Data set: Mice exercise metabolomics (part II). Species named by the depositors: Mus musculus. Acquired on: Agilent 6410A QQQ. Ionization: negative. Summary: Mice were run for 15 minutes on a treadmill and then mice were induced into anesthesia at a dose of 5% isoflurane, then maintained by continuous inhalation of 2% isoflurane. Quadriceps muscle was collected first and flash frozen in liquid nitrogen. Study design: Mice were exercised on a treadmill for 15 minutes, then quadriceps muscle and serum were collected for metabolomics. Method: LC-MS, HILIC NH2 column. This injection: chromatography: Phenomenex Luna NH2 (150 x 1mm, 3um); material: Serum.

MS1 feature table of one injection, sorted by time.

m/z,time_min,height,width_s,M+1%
727.997,8.87,1.2e3,173,-
259.125,8.89,2.0e3,35,-
477.255,8.89,1.3e3,11,-
261.136,8.91,1.3e3,14,-
289.136,8.92,1.7e3,23,-
416.270,8.92,1.3e3,32,-
435.239,8.94,1.6e3,15,-
334.155,8.94,1.5e3,55,-
447.256,8.94,1.4e3,5,-
286.113,8.96,1.2e3,28,-
185.092,8.97,1.9e3,15,-
345.175,8.97,1.8e3,10,-
226.923,8.97,1.7e3,121,-
449.252,8.97,1.5e3,7,-
275.122,8.99,2.4e3,9,-
317.164,8.99,1.9e3,81,-
351.218,8.99,1.7e3,15,-
259.128,8.99,1.7e3,8,-
419.215,8.99,1.3e3,6,-
421.223,9.01,1.4e3,17,-
409.215,9.01,1.3e3,13,-
461.267,9.01,1.2e3,11,-
341.118,9.02,1.6e3,11,-
213.185,9.02,1.4e3,12,-
224.926,9.04,2.5e3,381,-
477.249,9.04,1.5e3,11,-
337.208,9.04,1.3e3,14,-
445.235,9.04,1.2e3,7,-
343.178,9.04,1.2e3,12,-
173.119,9.04,1.2e3,19,-
174.066,9.06,2.2e3,31,-
277.135,9.06,1.7e3,31,-
305.162,9.07,1.2e3,15,-
211.072,9.09,1.6e3,23,-
329.165,9.09,1.5e3,11,-
505.275,9.09,1.3e3,17,-
173.085,9.11,2.3e3,64,-
432.264,9.11,1.8e3,33,-
351.213,9.12,1.4e3,7,-
391.205,9.14,1.9e3,21,-
231.094,9.14,1.3e3,16,-
205.062,9.14,1.2e3,59,-
259.126,9.16,2.1e3,26,-
136.995,9.16,1.5e3,52,-
170.090,9.16,1.4e3,97,-
357.191,9.16,1.3e3,17,-
449.257,9.16,1.2e3,7,-
451.244,9.16,1.2e3,32,-
258.928,9.17,2.2e3,181,-
387.206,9.17,1.5e3,17,-
311.171,9.17,1.2e3,18,-
273.137,9.19,1.9e3,9,-
389.201,9.21,1.8e3,21,-
329.169,9.21,1.5e3,31,-
145.056,9.21,1.4e3,112,-
419.214,9.21,1.3e3,7,-
245.110,9.21,1.2e3,12,-
137.031,9.21,1.2e3,34,-
435.235,9.22,1.4e3,20,-
210.936,9.22,1.3e3,27,-
489.279,9.24,1.6e3,71,-
185.095,9.24,1.6e3,16,-
245.114,9.24,1.5e3,16,-
387.199,9.24,1.4e3,19,-
409.214,9.24,1.3e3,19,-
385.198,9.24,1.2e3,22,-
213.186,9.26,1.6e3,12,-
176.991,9.26,1.4e3,12,-
463.250,9.26,1.3e3,10,-
607.375,9.26,1.2e3,30,-
445.245,9.26,1.2e3,20,-
391.210,9.27,1.7e3,10,-
493.259,9.27,1.3e3,23,-
461.269,9.27,1.2e3,9,-
269.250,9.29,2.1e3,11,-
375.195,9.29,1.6e3,11,-
192.077,9.31,2.1e3,97,-
289.135,9.31,1.6e3,25,-
407.204,9.31,1.5e3,7,-
171.109,9.32,1.9e3,31,-
401.211,9.32,1.3e3,16,-
225.085,9.32,1.3e3,7,-
405.216,9.34,1.4e3,18,-
373.194,9.36,2.0e3,71,-
245.110,9.36,1.9e3,11,-
187.104,9.36,1.8e3,53,-
185.091,9.36,1.5e3,17,-
447.253,9.36,1.5e3,21,-
213.190,9.36,1.4e3,10,-
343.083,9.36,1.3e3,35,-
201.084,9.39,1.4e3,66,-
155.077,9.42,1.7e3,8,-
477.260,9.42,1.2e3,8,-
181.017,9.44,2.0e3,14,-
417.231,9.44,1.2e3,8,-
173.085,9.46,2.1e3,18,-
359.184,9.46,1.6e3,26,-
215.048,9.46,1.2e3,30,-
407.209,9.49,1.4e3,23,-
176.934,9.49,1.3e3,16,-
145.054,9.49,1.3e3,16,-
333.166,9.51,2.2e3,46,-
473.286,9.51,1.9e3,41,-
257.123,9.51,1.2e3,10,-
127.081,9.52,1.2e3,83,-
136.992,9.54,1.5e3,6,-
375.199,9.56,1.6e3,7,-
339.183,9.56,1.3e3,9,-
199.177,9.57,2.4e3,102,-
343.082,9.57,1.5e3,15,-
387.204,9.57,1.4e3,9,-
313.937,9.57,1.4e3,19,-
213.193,9.57,1.2e3,7,-
307.195,9.57,1.2e3,9,-
171.108,9.59,2.0e3,15,-
143.078,9.61,1.7e3,46,-
165.028,9.61,1.6e3,15,-
391.209,9.62,1.7e3,33,-
231.095,9.62,1.5e3,35,-
461.271,9.62,1.4e3,29,-
210.939,9.62,1.2e3,6,-
231.100,9.64,1.5e3,11,-
447.260,9.64,1.4e3,10,-
197.006,9.64,1.4e3,35,-
345.173,9.64,1.3e3,8,-
389.196,9.66,1.6e3,31,-
317.167,9.67,1.7e3,7,-
405.216,9.67,1.6e3,24,-
277.137,9.67,1.6e3,68,-
289.129,9.69,1.6e3,13,-
217.109,9.69,1.4e3,31,-
325.188,9.69,1.3e3,31,-
215.101,9.71,2.4e3,46,-
275.117,9.71,2.3e3,12,-
241.119,9.71,1.7e3,6,-
433.268,9.71,1.4e3,7,-
377.195,9.71,1.4e3,19,-
361.195,9.72,1.9e3,6,-
403.208,9.72,1.6e3,45,-
245.112,9.72,1.5e3,12,-
209.075,9.74,2.0e3,22,-
345.167,9.74,1.6e3,27,-
421.222,9.76,1.5e3,69,-
387.208,9.76,1.4e3,15,-
181.018,9.79,2.0e3,20,-
241.116,9.79,1.8e3,18,-
447.257,9.79,1.8e3,17,-
155.075,9.79,1.8e3,36,-
269.252,9.81,2.0e3,49,-
329.165,9.81,1.6e3,16,-
489.277,9.81,1.4e3,11,-
343.175,9.81,1.3e3,7,-
272.893,9.81,1.2e3,32,-
143.077,9.84,1.8e3,146,-
361.191,9.84,1.6e3,49,-
271.108,9.86,2.3e3,15,-
303.150,9.86,1.3e3,11,-
293.184,9.87,2.2e3,81,-
165.029,9.87,1.9e3,36,-
326.040,9.87,1.5e3,39,-
245.113,9.87,1.5e3,18,-
127.082,9.87,1.2e3,36,-
523.281,9.89,1.2e3,15,-
152.994,9.91,1.5e3,83,-
419.210,9.91,1.3e3,9,-
168.971,9.91,1.3e3,148,-
505.275,9.91,1.2e3,50,-
403.213,9.92,1.4e3,10,-
389.203,9.92,1.4e3,8,-
377.203,9.92,1.2e3,11,-
361.195,9.94,1.7e3,21,-
289.133,9.94,1.7e3,22,-
210.936,9.96,1.4e3,43,-
409.215,9.96,1.4e3,12,-
136.996,9.97,1.4e3,17,-
299.147,9.97,1.2e3,11,-
275.120,9.99,2.0e3,13,-
292.902,9.99,2.0e3,7,-
318.159,9.99,1.6e3,84,-
134.980,10.01,2.2e3,87,-
293.182,10.01,1.8e3,9,-
127.047,10.01,1.8e3,148,-
176.937,10.01,1.5e3,39,-
329.161,10.01,1.4e3,7,-
330.998,10.01,1.2e3,21,-
705.996,10.02,1.3e3,354,-
473.289,10.04,1.8e3,18,-
447.266,10.04,1.5e3,14,-
254.914,10.04,1.3e3,43,-
291.135,10.04,1.3e3,9,-
475.285,10.04,1.3e3,17,-
331.163,10.04,1.2e3,18,-
171.107,10.06,1.6e3,8,-
433.264,10.06,1.5e3,7,-
489.284,10.06,1.5e3,33,-
159.071,10.06,1.2e3,25,-
389.194,10.07,1.6e3,9,-
317.165,10.07,1.6e3,25,-
407.208,10.07,1.3e3,13,-
286.919,10.09,1.9e3,134,-
197.002,10.09,1.6e3,21,-
391.206,10.09,1.6e3,6,-
449.265,10.09,1.2e3,22,-
176.933,10.11,1.4e3,9,-
403.206,10.12,1.4e3,40,-
195.039,10.14,2.2e3,36,-
259.126,10.16,2.1e3,33,-
389.202,10.16,1.5e3,12,-
343.174,10.17,1.4e3,18,-
254.965,10.17,1.3e3,45,-
331.160,10.17,1.2e3,26,-
375.195,10.19,1.5e3,30,-
359.182,10.19,1.4e3,26,-
433.278,10.19,1.4e3,18,-
275.119,10.21,2.3e3,24,-
245.111,10.21,1.4e3,20,-
405.215,10.21,1.3e3,8,-
145.057,10.21,1.2e3,31,-
343.084,10.22,1.6e3,93,-
261.138,10.22,1.6e3,17,-
241.114,10.24,1.6e3,46,-
607.380,10.24,1.4e3,31,-
447.255,10.24,1.3e3,7,-
315.153,10.26,1.3e3,6,-
117.062,10.27,1.4e3,137,-
176.936,10.29,1.7e3,14,-
389.195,10.29,1.4e3,10,-
170.090,10.29,1.4e3,41,-
185.091,10.31,1.5e3,26,-
136.992,10.31,1.3e3,13,-
243.126,10.31,1.2e3,14,-
387.204,10.32,1.6e3,40,-
391.204,10.32,1.6e3,10,-
159.073,10.32,1.2e3,7,-
155.076,10.34,1.5e3,12,-
127.045,10.36,1.7e3,8,-
136.996,10.36,1.4e3,20,-
181.002,10.36,1.2e3,7,-
241.119,10.37,1.3e3,7,-
373.195,10.39,1.5e3,19,-
329.168,10.39,1.4e3,20,-
461.279,10.39,1.3e3,11,-
435.241,10.39,1.2e3,33,-
165.032,10.41,1.5e3,13,-
326.038,10.41,1.2e3,10,-
287.123,10.42,1.3e3,14,-
352.045,10.44,1.4e3,24,-
347.187,10.44,1.3e3,14,-
155.954,10.46,2.3e3,16,-
391.209,10.46,1.3e3,8,-
197.006,10.47,1.6e3,21,-
289.130,10.47,1.5e3,38,-
243.130,10.47,1.4e3,10,-
155.073,10.49,1.4e3,8,-
231.092,10.49,1.4e3,9,-
171.108,10.51,1.7e3,29,-
391.216,10.51,1.4e3,18,-
215.099,10.52,2.0e3,23,-
377.193,10.52,1.5e3,13,-
375.192,10.52,1.3e3,10,-
181.002,10.52,1.3e3,8,-
463.266,10.54,1.4e3,20,-
389.198,10.54,1.4e3,26,-
271.102,10.56,1.8e3,5,-
433.285,10.56,1.6e3,15,-
165.030,10.56,1.5e3,87,-
230.994,10.56,1.3e3,64,-
259.123,10.57,1.9e3,26,-
233.931,10.57,1.4e3,34,-
253.221,10.59,1.7e3,7,-
176.935,10.61,1.6e3,20,-
274.070,10.61,1.3e3,11,-
209.078,10.62,1.9e3,19,-
461.281,10.62,1.5e3,8,-
127.047,10.62,1.4e3,38,-
113.067,10.62,1.2e3,26,-
245.113,10.64,1.3e3,9,-
241.119,10.64,1.3e3,7,-
489.287,10.64,1.3e3,17,-
253.226,10.66,1.9e3,13,-
199.179,10.66,1.8e3,7,-
318.158,10.66,1.4e3,37,-
275.120,10.67,1.9e3,6,-
473.288,10.69,1.8e3,27,-
463.256,10.69,1.3e3,19,-
272.892,10.71,1.3e3,8,-
271.104,10.74,2.0e3,6,-
192.076,10.74,1.8e3,10,-
432.267,10.74,1.7e3,93,-
261.136,10.74,1.5e3,35,-
359.181,10.74,1.3e3,6,-
155.077,10.76,1.5e3,17,-
217.110,10.76,1.4e3,27,-
391.211,10.76,1.3e3,16,-
403.206,10.77,1.4e3,59,-
234.934,10.77,1.2e3,15,-
286.919,10.79,1.5e3,36,-
345.169,10.79,1.3e3,25,-
129.061,10.81,2.5e3,20,-
375.191,10.81,1.4e3,9,-
215.094,10.82,1.7e3,6,-
449.274,10.82,1.5e3,12,-
145.056,10.82,1.2e3,36,-
473.283,10.84,1.6e3,20,-
155.072,10.84,1.2e3,7,-
607.384,10.86,1.9e3,51,35
361.194,10.86,1.7e3,53,-
433.290,10.87,2.0e3,20,-
181.001,10.87,1.3e3,16,-
198.970,10.87,1.2e3,8,-
449.281,10.89,1.4e3,12,-
271.108,10.91,1.8e3,6,-
352.046,10.91,1.4e3,26,-
373.195,10.91,1.4e3,54,-
331.155,10.91,1.4e3,12,-
363.206,10.91,1.2e3,8,-
447.268,10.92,1.9e3,38,-
277.133,10.92,1.4e3,5,-
257.059,10.92,1.2e3,6,-
310.910,10.94,1.5e3,93,-
245.110,10.94,1.4e3,19,-
259.123,10.96,1.7e3,38,-
209.078,10.96,1.6e3,13,-
269.255,10.96,1.2e3,7,-
185.093,10.96,1.2e3,5,-
352.050,10.96,1.2e3,16,-
170.090,10.96,1.2e3,21,-
581.365,10.97,1.2e3,18,-
433.281,11.01,1.7e3,8,-
336.907,11.01,1.5e3,15,-
449.273,11.01,1.3e3,16,-
289.128,11.01,1.3e3,11,-
233.932,11.01,1.2e3,51,-
127.046,11.02,1.5e3,26,-
197.002,11.04,1.8e3,46,-
176.935,11.06,1.8e3,14,-
473.289,11.06,1.7e3,4,-
171.107,11.06,1.7e3,9,-
269.253,11.07,1.3e3,28,-
347.187,11.07,1.2e3,8,-
253.026,11.09,1.9e3,21,-
241.225,11.12,2.0e3,30,-
345.168,11.12,1.5e3,13,-
277.134,11.12,1.3e3,15,-
284.272,11.12,1.2e3,15,-
185.093,11.12,1.2e3,33,-
433.289,11.14,1.8e3,17,-
274.065,11.14,1.7e3,23,-
171.110,11.14,1.5e3,16,-
432.263,11.14,1.4e3,11,-
113.067,11.16,1.3e3,30,-
271.104,11.17,1.7e3,12,-
215.099,11.19,2.1e3,52,-
255.033,11.22,1.4e3,44,-
373.189,11.22,1.2e3,8,-
253.223,11.24,1.6e3,125,-
389.199,11.24,1.3e3,21,-
391.204,11.27,1.3e3,8,-
473.283,11.29,1.7e3,25,-
449.280,11.29,1.5e3,14,-
231.095,11.29,1.4e3,30,-
272.891,11.31,1.6e3,40,-
489.293,11.31,1.3e3,9,-
375.195,11.31,1.2e3,21,-
129.061,11.32,2.4e3,116,-
209.077,11.32,1.8e3,37,-
284.276,11.32,1.4e3,30,-
366.061,11.32,1.2e3,32,-
199.175,11.34,1.8e3,14,-
254.966,11.34,1.8e3,59,-
171.106,11.34,1.3e3,10,-
343.086,11.36,1.5e3,11,-
447.260,11.36,1.3e3,6,-
241.222,11.39,1.8e3,24,-
241.118,11.41,1.5e3,40,-
217.108,11.41,1.2e3,13,-
187.102,11.42,1.4e3,34,-
195.913,11.44,1.4e3,26,-
273.132,11.44,1.4e3,8,-
199.177,11.46,1.8e3,53,-
417.084,11.46,1.3e3,11,-
127.047,11.47,1.5e3,13,-
155.075,11.47,1.4e3,27,-
197.001,11.49,2.1e3,46,-
317.161,11.54,1.3e3,46,-
274.071,11.54,1.3e3,7,-
272.891,11.56,1.7e3,14,-
289.129,11.56,1.3e3,34,-
361.189,11.56,1.2e3,6,-
195.912,11.56,1.2e3,6,-
216.926,11.56,1.2e3,6,-
231.095,11.57,1.4e3,44,-
293.184,11.59,1.4e3,28,-
209.075,11.61,1.3e3,12,-
136.993,11.61,1.3e3,35,-
254.966,11.62,1.7e3,44,-
461.283,11.62,1.3e3,17,-
389.202,11.62,1.3e3,18,-
359.176,11.62,1.2e3,17,-
233.930,11.66,1.5e3,14,-
